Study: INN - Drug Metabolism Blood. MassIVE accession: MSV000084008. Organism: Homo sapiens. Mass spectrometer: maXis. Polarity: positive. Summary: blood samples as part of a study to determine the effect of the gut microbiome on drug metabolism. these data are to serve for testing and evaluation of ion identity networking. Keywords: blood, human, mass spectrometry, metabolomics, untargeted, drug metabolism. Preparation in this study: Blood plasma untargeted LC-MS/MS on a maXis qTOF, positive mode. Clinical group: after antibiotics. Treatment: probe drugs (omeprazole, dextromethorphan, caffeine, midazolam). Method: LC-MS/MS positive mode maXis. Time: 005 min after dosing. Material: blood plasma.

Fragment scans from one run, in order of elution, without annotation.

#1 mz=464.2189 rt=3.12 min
{"msms": [[151.112,1.8],[152.070,2.9],[159.120,2.4],[179.080,3.7],[212.076,3.3],[215.083,5.2],[253.185,1.9],[269.125,1.8],[271.209,3.8],[285.119,2.6],[288.159,14.6],[289.169,3.4],[297.122,20.5],[297.827,3.8],[298.130,9.7],[299.125,3.0],[310.037,3.4],[316.138,2.0],[323.232,2.1],[328.189,1.8],[346.102,4.1],[359.215,2.8],[365.382,2.3],[379.673,4.0],[381.137,3.1],[388.105,1.9],[392.194,2.6],[408.127,1.9],[410.274,2.1],[411.944,2.5],[419.942,2.3],[435.531,2.0],[444.855,2.1],[447.222,2.1],[449.199,2.2],[464.221,100.0]]}

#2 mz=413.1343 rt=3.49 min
{"msms": [[142.939,100.0],[143.935,5.5],[144.941,5.7],[145.103,9.3],[159.114,6.7],[205.165,8.6],[276.962,6.4],[316.090,15.9],[321.259,4.5],[349.899,5.9],[370.096,8.1],[372.130,8.8],[411.038,8.8]]}

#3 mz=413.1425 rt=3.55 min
{"msms": [[142.939,100.0],[160.949,5.6],[212.157,5.4],[267.194,5.6],[271.206,7.3],[285.070,5.2],[306.930,7.3],[308.119,9.3],[324.883,6.2],[329.119,7.3],[331.079,6.2],[388.894,7.3],[396.329,6.0],[402.475,8.2]]}

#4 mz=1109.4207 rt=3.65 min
{"msms": [[120.081,33.9],[129.102,39.0],[136.076,43.0],[138.052,28.9],[147.076,20.3],[186.076,24.3],[204.088,66.6],[229.117,26.1],[243.132,23.0],[248.125,25.1],[274.089,35.4],[288.154,100.0],[324.137,26.6],[366.139,37.5],[416.216,54.4],[417.210,37.7],[656.837,23.0],[918.757,24.8],[1055.855,20.8],[1088.474,26.8],[1096.535,21.0],[1101.803,24.8],[1105.182,22.8],[1106.297,70.7],[1106.552,25.6],[1106.813,37.7],[1106.995,24.0],[1107.057,37.2],[1107.319,20.3],[1107.548,21.3],[1107.710,26.8]]}

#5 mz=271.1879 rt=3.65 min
{"msms": [[80.945,2.5],[121.101,3.0],[152.963,3.0],[160.120,2.9],[165.015,3.6],[191.147,2.9],[195.137,5.2],[240.929,2.1],[253.198,3.4],[255.162,4.2],[260.809,3.4],[266.987,2.9],[271.190,100.0]]}

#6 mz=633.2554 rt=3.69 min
{"msms": [[148.085,10.1],[198.118,6.2],[205.099,14.3],[207.120,8.6],[230.098,6.2],[239.082,6.4],[241.103,15.8],[242.098,6.2],[267.115,6.4],[271.102,7.0],[282.125,7.3],[283.104,7.9],[286.128,7.7],[291.233,7.0],[298.126,6.2],[299.139,36.0],[300.138,10.5],[315.136,7.0],[316.150,9.2],[326.126,6.4],[327.088,7.0],[383.169,7.0],[399.310,8.3],[399.894,6.6],[401.240,8.3],[410.039,8.1],[421.353,6.2],[427.147,11.0],[429.167,17.4],[450.208,7.7],[492.039,9.2],[497.220,7.7],[547.311,6.2],[591.189,7.9],[612.113,7.3],[633.257,100.0]]}

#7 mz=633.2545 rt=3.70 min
{"msms": [[136.077,3.5],[144.043,2.9],[172.119,3.1],[183.107,4.0],[184.081,3.5],[225.101,3.2],[228.122,3.8],[251.120,2.9],[255.112,13.6],[286.124,4.4],[299.139,51.5],[300.143,5.6],[316.143,3.1],[344.166,3.9],[355.184,3.5],[379.183,3.1],[397.145,4.0],[399.165,3.0],[411.160,3.0],[421.343,3.4],[422.142,3.1],[429.172,11.4],[430.169,5.7],[465.219,4.0],[525.175,3.1],[532.561,3.7],[540.251,3.6],[590.205,3.0],[596.243,3.6],[596.808,3.4],[601.079,3.4],[616.259,3.1],[617.342,3.2],[630.171,3.1],[631.229,3.4],[633.252,100.0]]}

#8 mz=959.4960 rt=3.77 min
{"msms": [[86.097,40.9],[103.052,19.5],[120.081,100.0],[129.101,24.4],[136.076,64.8],[138.056,23.4],[147.076,37.3],[159.096,19.3],[168.068,18.8],[204.088,25.2],[212.105,18.8],[227.101,21.6],[229.118,33.7],[248.120,33.9],[270.143,44.0],[274.090,24.9],[276.135,22.9],[288.158,90.2],[311.138,18.5],[330.178,27.0],[399.208,18.2],[416.212,64.3],[417.220,38.0],[574.291,27.0],[626.296,18.5],[687.371,20.3],[702.327,24.2],[815.421,18.2],[851.632,20.8],[866.063,18.2],[903.064,19.0],[944.436,19.0],[951.582,18.5]]}

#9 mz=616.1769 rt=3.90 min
{"msms": [[80.054,1.9],[136.008,1.8],[149.129,1.5],[170.970,1.5],[206.965,1.5],[245.940,3.1],[253.205,2.2],[270.005,2.1],[299.143,5.7],[307.085,1.6],[350.927,1.6],[352.952,1.9],[404.169,2.0],[420.989,1.6],[433.847,2.0],[443.280,2.4],[444.741,1.5],[450.814,2.6],[474.924,2.1],[476.202,3.4],[480.207,2.9],[488.792,1.8],[496.168,2.5],[498.153,4.3],[499.160,2.5],[539.994,1.9],[540.143,1.6],[555.179,1.7],[557.162,14.0],[559.836,1.7],[560.144,1.7],[599.268,1.8],[612.789,3.1],[614.176,6.0],[614.268,1.6],[616.176,100.0]]}

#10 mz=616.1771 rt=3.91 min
{"msms": [[208.921,0.8],[220.938,0.8],[228.976,0.8],[229.922,1.5],[233.180,1.0],[255.012,0.7],[330.155,0.7],[340.093,0.8],[340.996,0.8],[400.439,1.6],[411.991,1.1],[413.167,0.8],[414.917,0.9],[423.319,0.8],[424.675,0.7],[444.319,0.9],[449.514,0.9],[455.973,0.7],[464.174,0.8],[480.115,0.9],[480.209,1.3],[496.154,1.1],[498.149,4.5],[499.157,3.9],[528.156,0.7],[530.918,0.8],[536.725,0.7],[540.021,0.8],[556.174,0.8],[557.164,16.2],[557.411,0.8],[558.165,7.0],[582.241,1.1],[599.269,0.8],[614.184,4.1],[616.178,100.0]]}

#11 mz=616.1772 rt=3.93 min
{"msms": [[413.975,0.9],[469.104,0.9],[477.984,0.9],[498.149,7.5],[499.154,2.3],[531.959,1.1],[555.171,1.0],[557.161,20.8],[558.162,6.7],[614.183,8.3],[616.176,100.0]]}

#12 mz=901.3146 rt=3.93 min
{"msms": [[120.082,8.5],[130.066,8.2],[136.074,11.2],[186.076,5.9],[204.091,6.2],[228.109,5.4],[259.094,6.6],[338.213,6.9],[366.145,5.8],[457.278,6.8],[473.710,7.6],[490.035,5.5],[507.512,6.8],[537.729,5.8],[557.161,11.6],[558.155,5.4],[614.180,6.5],[616.180,100.0],[617.177,30.5],[618.172,8.3],[658.367,6.1],[705.904,6.8],[710.555,7.9],[786.425,8.3],[790.820,5.8],[796.015,7.3],[797.472,9.7],[816.294,5.5],[827.415,6.6],[837.406,10.4],[845.142,6.2],[865.154,10.2],[881.703,9.6],[891.300,6.1]]}

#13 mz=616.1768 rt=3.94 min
{"msms": [[331.968,0.6],[352.943,0.6],[484.132,0.7],[498.153,4.4],[498.709,0.6],[499.169,0.8],[512.554,0.6],[537.039,0.6],[555.169,1.9],[556.172,0.9],[557.061,0.8],[557.164,14.6],[558.167,3.5],[559.165,0.8],[614.185,7.0],[616.177,100.0]]}

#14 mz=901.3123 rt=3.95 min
{"msms": [[101.076,11.8],[120.082,18.5],[129.100,21.1],[130.066,14.2],[159.088,11.6],[217.094,13.6],[263.134,18.8],[344.212,14.2],[498.145,11.6],[533.808,13.9],[616.170,100.0],[616.265,11.3],[617.178,33.2],[618.191,35.3],[721.724,11.6],[788.393,11.6],[807.867,13.3],[833.999,16.5],[838.576,14.5],[852.671,13.9],[865.655,11.3],[880.760,19.1],[881.896,24.9],[882.117,19.4],[884.190,21.7],[894.919,11.6],[899.533,19.7]]}

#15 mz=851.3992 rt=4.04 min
{"msms": [[120.079,10.1],[159.083,4.7],[437.193,100.0],[438.197,15.2],[439.196,5.7],[604.594,5.8],[723.730,5.0],[802.600,5.5],[804.481,5.3],[833.645,4.7],[838.550,4.7],[838.643,5.4],[842.394,4.3],[847.571,6.7],[848.118,7.3],[848.435,4.2]]}

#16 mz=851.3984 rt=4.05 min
{"msms": [[102.055,9.0],[120.080,23.0],[169.101,8.8],[186.079,9.5],[200.138,8.8],[239.098,11.5],[260.106,12.0],[270.149,13.5],[289.188,11.2],[366.142,9.3],[437.196,100.0],[438.197,53.5],[500.761,10.7],[567.838,9.7],[594.793,9.7],[669.250,9.0],[671.757,9.0],[766.826,10.5],[792.945,21.5],[793.965,10.7],[799.078,11.7],[802.207,13.7],[803.574,10.5],[819.692,9.0],[826.680,22.5],[827.155,14.2],[829.900,8.8],[830.401,11.2],[835.482,9.3],[836.331,11.0],[845.816,12.2],[848.626,13.2]]}

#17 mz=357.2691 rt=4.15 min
{"msms": [[81.069,63.4],[123.127,80.0],[127.071,66.7],[133.103,66.7],[135.118,65.0],[137.003,48.4],[139.096,55.0],[147.114,91.7],[149.132,71.7],[156.090,60.0],[163.156,38.4],[176.161,48.4],[181.118,60.0],[185.131,55.0],[189.133,50.0],[189.159,41.7],[189.918,45.0],[195.144,100.0],[196.158,45.0],[198.142,41.7],[203.182,36.7],[215.174,68.4],[217.198,41.7],[243.210,61.7],[247.169,100.0],[248.176,43.3],[249.145,66.7],[250.230,56.7],[257.227,46.7],[261.176,80.0],[275.159,40.0],[289.182,76.7],[295.226,61.7],[301.209,76.7],[311.840,61.7],[338.179,38.4]]}

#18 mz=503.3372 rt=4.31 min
{"msms": [[141.058,7.0],[173.128,7.3],[186.098,8.4],[199.999,8.4],[207.216,9.9],[222.155,7.6],[235.129,12.2],[238.085,16.6],[262.151,11.0],[264.909,6.1],[300.806,10.5],[321.099,7.3],[321.131,8.4],[355.945,10.2],[361.269,22.1],[363.287,21.8],[366.010,7.8],[370.774,5.8],[374.855,9.0],[389.769,11.9],[453.349,9.0],[454.191,10.5],[461.994,11.0],[487.965,4.7],[500.261,7.6],[501.253,6.7],[501.314,13.7],[503.340,100.0]]}

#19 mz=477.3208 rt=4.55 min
{"msms": [[99.079,6.2],[123.116,7.0],[151.118,4.9],[162.911,3.9],[165.094,4.4],[181.099,7.3],[194.943,3.8],[227.183,4.6],[233.193,4.4],[285.225,3.9],[287.145,4.9],[289.184,11.9],[290.177,6.8],[293.210,4.4],[293.252,4.3],[299.137,3.9],[301.217,4.2],[311.238,4.1],[337.245,9.8],[345.262,5.0],[395.154,4.4],[397.291,4.6],[405.286,4.8],[415.322,4.7],[425.347,5.1],[426.355,3.8],[433.188,4.6],[443.327,5.4],[445.336,7.5],[459.325,6.9],[461.326,8.6],[474.297,5.8],[474.365,5.0],[475.185,4.7],[475.302,20.9],[477.322,100.0]]}

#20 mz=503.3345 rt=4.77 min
{"msms": [[113.094,12.5],[147.084,7.6],[157.126,8.6],[163.113,6.9],[171.121,7.4],[176.116,9.4],[181.013,8.6],[225.041,6.9],[239.132,9.2],[249.258,6.9],[256.871,6.9],[269.921,7.4],[279.236,7.1],[297.139,8.4],[301.783,6.9],[305.250,6.4],[323.154,6.9],[329.258,13.7],[341.205,6.9],[364.261,8.4],[378.235,8.1],[379.317,18.1],[387.315,6.9],[403.243,6.9],[415.168,7.6],[418.767,7.1],[423.199,10.7],[439.271,7.9],[441.229,8.1],[441.308,6.6],[442.331,8.6],[488.360,8.6],[501.323,32.6],[501.404,11.2],[501.759,8.6],[503.339,100.0]]}

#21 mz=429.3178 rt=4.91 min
{"msms": [[120.105,10.6],[121.105,7.6],[125.097,19.3],[159.117,9.8],[161.130,10.1],[181.120,11.8],[197.135,6.7],[209.113,55.2],[227.041,12.0],[239.139,7.6],[241.159,8.4],[242.285,11.5],[245.152,19.3],[255.881,10.4],[259.206,12.0],[277.216,8.4],[285.145,12.0],[286.930,9.5],[311.291,13.2],[313.221,7.0],[315.231,8.4],[338.177,8.7],[351.099,7.3],[353.202,10.6],[363.315,7.6],[367.997,9.2],[375.111,7.6],[388.345,9.0],[391.314,7.3],[391.355,6.2],[409.290,14.0],[411.322,6.7],[412.252,14.0],[413.249,9.2],[413.340,11.2],[429.316,100.0]]}

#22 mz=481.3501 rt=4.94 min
{"msms": [[83.086,5.0],[99.081,3.4],[115.042,3.6],[119.078,3.7],[141.126,6.4],[151.114,3.7],[173.136,4.9],[177.128,3.6],[257.229,6.1],[259.171,3.7],[263.110,3.5],[277.218,10.6],[283.151,3.5],[295.243,3.5],[303.227,4.5],[308.234,3.8],[319.230,7.5],[320.228,4.0],[339.244,10.5],[361.265,5.7],[401.342,3.5],[423.356,4.1],[429.340,5.1],[431.348,6.3],[435.343,8.4],[443.310,4.0],[445.325,10.4],[447.343,4.4],[449.366,8.9],[462.328,3.6],[463.347,5.5],[465.362,8.0],[478.318,4.0],[479.331,8.7],[479.376,5.3],[481.350,100.0]]}

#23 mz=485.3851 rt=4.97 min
{"msms": [[107.083,18.6],[111.109,25.1],[132.090,21.9],[137.099,28.4],[145.103,19.1],[162.138,21.9],[191.178,21.9],[195.177,19.7],[204.975,21.3],[253.250,34.4],[256.197,31.7],[261.245,18.6],[291.236,46.5],[291.267,25.1],[299.244,31.7],[299.258,35.0],[307.261,21.9],[321.251,21.9],[364.326,21.9],[379.286,23.5],[403.360,30.6],[406.335,19.1],[413.344,25.1],[414.345,24.6],[419.372,21.3],[423.344,37.2],[429.338,32.2],[429.368,25.1],[431.321,22.4],[447.353,28.4],[465.347,26.2],[467.214,20.2],[467.370,73.8],[468.417,24.0],[471.353,30.6],[483.312,100.0]]}

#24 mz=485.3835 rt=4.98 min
{"msms": [[97.057,34.6],[137.130,38.3],[147.117,39.3],[153.125,35.5],[174.130,37.4],[177.165,43.9],[187.152,37.4],[221.230,37.4],[232.213,36.5],[279.234,58.9],[281.255,66.4],[287.251,42.1],[293.224,47.7],[299.256,48.6],[302.318,36.5],[333.242,41.1],[347.250,38.3],[387.320,35.5],[389.363,40.2],[403.233,43.0],[413.341,72.9],[414.358,55.2],[415.312,44.9],[419.359,40.2],[423.344,42.1],[424.345,42.1],[429.336,75.8],[431.354,100.0],[447.203,37.4],[447.347,84.2],[449.365,48.6],[453.362,37.4],[465.352,47.7],[467.375,61.7],[468.401,36.5],[483.311,91.6]]}

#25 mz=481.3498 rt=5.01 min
{"msms": [[83.089,1.6],[155.101,1.6],[155.149,1.5],[188.039,1.6],[189.162,1.5],[203.183,1.4],[205.156,1.8],[223.172,1.5],[245.189,1.4],[289.227,1.8],[291.234,2.2],[293.215,1.9],[303.229,1.4],[307.259,1.9],[313.237,1.5],[315.232,2.0],[329.237,1.5],[337.234,3.7],[338.180,1.4],[339.254,13.6],[340.258,3.5],[401.350,5.0],[405.342,1.5],[413.338,1.5],[431.355,2.7],[443.316,3.4],[447.344,2.8],[449.364,1.6],[463.348,3.4],[465.359,3.7],[466.354,1.7],[467.380,4.4],[479.278,1.7],[479.334,9.4],[479.368,6.1],[481.351,100.0]]}

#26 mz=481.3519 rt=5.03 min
{"msms": [[123.040,3.3],[123.123,2.0],[135.085,1.9],[174.990,3.0],[207.172,1.9],[221.228,2.1],[245.233,1.9],[277.229,3.7],[293.214,1.9],[299.252,1.9],[309.250,1.9],[316.245,2.3],[319.230,2.8],[319.259,2.8],[321.241,3.7],[331.276,2.3],[339.249,17.4],[340.256,8.4],[346.174,2.1],[364.173,1.8],[387.331,2.7],[405.344,3.4],[411.331,2.2],[413.342,3.2],[414.352,2.0],[417.334,1.8],[419.367,3.5],[429.338,3.2],[431.355,1.9],[433.394,2.4],[445.346,1.9],[447.341,2.1],[463.346,2.5],[467.382,4.3],[479.336,22.7],[481.351,100.0]]}

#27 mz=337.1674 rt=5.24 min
{"msms": [[135.162,4.5],[155.003,5.8],[157.018,5.3],[165.016,4.6],[167.038,8.1],[170.994,13.4],[174.988,4.2],[179.034,6.8],[181.024,5.7],[181.051,5.9],[182.992,5.1],[185.011,21.3],[187.006,9.0],[189.008,12.5],[191.035,4.9],[194.997,7.2],[199.003,8.4],[199.031,11.6],[202.998,4.2],[203.022,19.1],[209.083,5.6],[213.014,8.9],[215.018,12.6],[225.044,4.2],[226.045,4.7],[227.031,5.3],[229.032,7.1],[233.084,5.6],[235.099,6.4],[237.104,4.6],[239.061,11.2],[241.074,7.6],[243.063,6.6],[295.117,4.8],[335.165,11.8],[337.168,100.0]]}

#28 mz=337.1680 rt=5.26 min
{"msms": [[140.988,4.8],[152.995,10.8],[155.012,4.8],[167.034,8.4],[168.977,6.4],[170.996,11.9],[171.032,6.5],[173.011,4.8],[174.992,8.2],[176.985,10.5],[181.049,6.8],[183.028,4.9],[184.986,8.4],[185.012,13.4],[186.012,5.4],[189.008,23.6],[194.997,8.9],[195.041,5.2],[197.054,5.0],[199.000,8.0],[201.001,11.1],[205.021,6.3],[207.040,5.2],[207.065,5.2],[211.027,8.2],[225.039,30.5],[227.060,7.8],[229.042,6.4],[233.079,5.2],[239.055,15.2],[253.074,7.2],[255.102,5.0],[279.087,9.0],[295.687,6.2],[335.150,15.9],[337.167,100.0]]}

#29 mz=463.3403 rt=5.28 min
{"msms": [[95.086,4.9],[109.100,6.6],[147.085,4.1],[175.093,4.3],[183.099,68.2],[184.104,6.8],[209.115,22.6],[211.134,8.9],[231.210,3.9],[237.146,4.8],[247.171,7.8],[265.216,4.0],[273.199,4.2],[275.197,36.1],[275.235,8.1],[276.200,7.0],[279.232,8.0],[291.242,5.5],[293.207,11.9],[293.250,5.2],[295.225,16.6],[303.230,35.5],[304.230,4.9],[313.253,4.5],[319.262,4.3],[321.241,8.0],[401.347,9.3],[403.361,5.3],[420.366,4.4],[427.320,4.1],[429.338,13.0],[431.352,13.4],[447.342,10.8],[449.360,5.6],[461.322,60.9],[463.340,100.0]]}

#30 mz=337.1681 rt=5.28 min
{"msms": [[157.990,6.4],[165.020,7.8],[170.994,21.8],[171.032,9.4],[171.997,8.4],[172.990,10.6],[174.991,6.4],[181.031,9.4],[181.049,7.7],[185.012,17.6],[187.017,7.0],[189.004,23.1],[191.002,5.4],[199.025,5.3],[201.009,6.6],[203.026,21.0],[205.017,11.8],[209.012,8.2],[211.029,5.3],[213.010,6.6],[213.042,9.3],[215.020,7.4],[217.033,5.3],[221.084,5.4],[225.043,9.7],[226.045,7.3],[227.040,10.5],[229.049,5.6],[239.057,32.9],[240.059,10.6],[241.065,6.1],[247.152,5.3],[252.074,5.3],[279.087,8.0],[335.154,12.2],[337.167,100.0]]}

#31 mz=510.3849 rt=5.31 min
{"msms": [[95.048,3.4],[113.098,3.1],[133.100,3.3],[140.151,3.4],[141.126,3.4],[151.150,3.2],[155.143,6.1],[167.143,3.7],[179.184,3.2],[189.162,6.4],[207.176,3.8],[231.096,8.2],[246.233,3.3],[256.267,6.1],[263.240,4.9],[279.238,3.9],[281.244,9.6],[284.996,3.3],[299.258,10.3],[300.263,5.2],[309.147,3.2],[333.239,3.2],[339.251,59.0],[340.258,15.6],[391.317,4.3],[393.370,3.6],[395.351,3.7],[405.380,5.3],[417.346,4.8],[443.351,4.4],[457.368,4.5],[459.213,3.7],[507.257,3.2],[507.367,23.0],[508.370,13.5],[510.386,100.0]]}

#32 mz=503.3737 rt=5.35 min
{"msms": [[95.085,4.4],[111.115,4.5],[121.104,4.5],[149.133,5.0],[153.021,4.8],[157.104,5.4],[171.115,4.4],[173.030,10.8],[177.018,6.0],[178.139,5.1],[179.034,8.2],[185.013,5.3],[191.007,6.6],[219.090,5.4],[221.193,5.1],[249.057,5.4],[277.223,5.3],[279.092,11.7],[281.107,7.3],[283.117,6.4],[285.121,7.0],[291.134,4.5],[293.181,6.4],[327.232,5.0],[336.907,5.6],[337.135,4.9],[341.238,6.4],[371.295,6.1],[391.136,4.4],[392.124,4.5],[393.296,5.3],[455.257,4.4],[485.401,5.5],[500.354,8.6],[501.361,30.8],[503.371,100.0]]}

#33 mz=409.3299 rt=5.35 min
{"msms": [[83.089,6.7],[164.066,5.5],[184.889,7.8],[201.161,6.0],[223.097,6.7],[236.157,4.9],[281.236,4.4],[317.289,8.4],[346.948,8.6],[347.330,8.2],[349.200,6.4],[350.906,5.5],[355.288,5.3],[361.267,8.4],[373.228,5.8],[373.317,5.1],[375.322,4.0],[387.775,6.7],[389.255,8.6],[389.310,7.8],[389.341,6.0],[391.357,7.1],[393.294,4.9],[394.353,8.9],[405.895,7.3],[406.386,5.5],[407.286,11.7],[409.330,100.0]]}

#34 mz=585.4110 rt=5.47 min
{"msms": [[327.232,4.3],[361.233,100.0],[362.236,19.3],[583.399,10.5],[585.410,50.3]]}

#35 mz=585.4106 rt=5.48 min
{"msms": [[299.144,4.1],[361.233,100.0],[362.237,22.1],[585.412,69.2]]}

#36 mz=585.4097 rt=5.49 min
{"msms": [[361.233,100.0],[362.235,21.4],[363.240,4.4],[583.250,4.7],[583.400,9.4],[585.411,76.7]]}

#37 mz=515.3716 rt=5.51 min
{"msms": [[125.095,3.2],[163.146,4.1],[180.153,4.9],[215.166,4.0],[223.173,3.8],[233.111,17.1],[234.117,4.7],[235.130,16.4],[237.146,33.2],[238.154,7.1],[245.151,8.2],[247.167,6.3],[261.146,4.6],[263.166,8.9],[264.163,6.1],[265.176,15.6],[273.181,6.7],[279.226,3.9],[281.257,4.7],[289.178,5.1],[301.215,8.6],[403.355,4.3],[471.390,4.7],[483.386,4.8],[499.345,4.3],[501.398,7.5],[513.354,80.7],[513.510,7.7],[515.371,100.0]]}

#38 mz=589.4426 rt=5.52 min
{"msms": [[91.055,3.9],[95.084,3.7],[147.113,4.0],[151.114,3.4],[155.105,3.5],[159.116,4.0],[163.148,3.3],[173.125,3.1],[209.159,3.6],[261.219,4.0],[277.227,3.7],[279.230,13.6],[290.180,3.3],[337.165,7.8],[337.235,6.7],[339.249,34.2],[340.257,7.8],[361.233,14.6],[362.241,15.9],[387.318,4.3],[403.320,3.0],[435.346,4.1],[505.283,3.5],[506.310,3.8],[507.280,3.0],[539.443,7.0],[551.329,3.4],[573.454,13.8],[575.471,11.5],[583.339,3.4],[586.369,3.3],[586.415,13.2],[587.218,3.2],[587.427,39.7],[587.551,63.5],[589.442,100.0]]}

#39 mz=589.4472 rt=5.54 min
{"msms": [[97.099,7.2],[109.101,7.7],[161.133,7.0],[195.138,5.7],[249.260,5.3],[277.212,11.1],[279.230,11.5],[280.203,6.2],[309.206,5.7],[337.237,5.4],[339.258,33.2],[340.256,12.2],[361.233,6.2],[362.240,19.3],[389.336,6.1],[393.318,5.8],[421.338,7.9],[435.350,9.6],[447.314,7.6],[505.283,13.7],[507.282,6.3],[509.313,6.4],[537.442,5.9],[539.452,7.9],[551.319,5.9],[555.440,10.3],[557.462,18.6],[573.453,18.3],[574.447,6.1],[575.463,23.2],[576.326,6.2],[586.411,19.1],[587.346,8.9],[587.430,75.1],[587.550,57.9],[589.441,100.0]]}

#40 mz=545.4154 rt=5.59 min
{"msms": [[109.099,2.6],[123.117,4.2],[125.132,3.6],[143.069,5.0],[161.129,2.7],[163.158,3.0],[171.103,2.9],[213.048,3.9],[224.146,2.7],[226.193,3.9],[275.197,3.9],[282.253,3.9],[283.247,2.9],[287.160,2.9],[291.244,3.4],[318.312,2.8],[327.247,2.8],[361.154,3.0],[418.315,3.1],[428.144,3.1],[461.429,2.7],[485.290,3.6],[505.283,7.0],[506.429,8.2],[507.276,5.2],[507.416,3.1],[511.409,6.7],[524.433,3.6],[525.469,2.7],[527.413,5.4],[529.421,7.0],[530.426,4.4],[542.389,9.7],[543.333,8.1],[543.402,45.3],[545.420,100.0]]}
